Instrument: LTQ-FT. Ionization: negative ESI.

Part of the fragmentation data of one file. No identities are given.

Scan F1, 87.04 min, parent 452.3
(255.2,100)

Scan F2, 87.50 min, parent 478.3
(281.2,100)

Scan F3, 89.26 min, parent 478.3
(281.2,100)

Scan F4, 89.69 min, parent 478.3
(281.2,100)

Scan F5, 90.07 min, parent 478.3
(281.2,100)

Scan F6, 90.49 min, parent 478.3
(281.2,100)

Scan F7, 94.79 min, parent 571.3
(223.0,17)
(241.0,57)
(242.0,3)
(255.3,20)
(315.1,100)
(316.1,6)
(333.1,10)

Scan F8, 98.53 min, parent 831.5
(241.0,21)
(255.2,48)
(277.3,22)
(297.1,12)
(315.2,5)
(391.2,61)
(409.4,4)
(413.1,8)
(553.3,100)
(571.4,27)
(575.3,26)

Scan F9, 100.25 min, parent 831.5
(241.0,19)
(255.2,54)
(277.2,14)
(297.1,14)
(315.1,3)
(391.3,44)
(409.3,5)
(413.3,4)
(553.3,100)
(571.4,29)
(575.3,25)
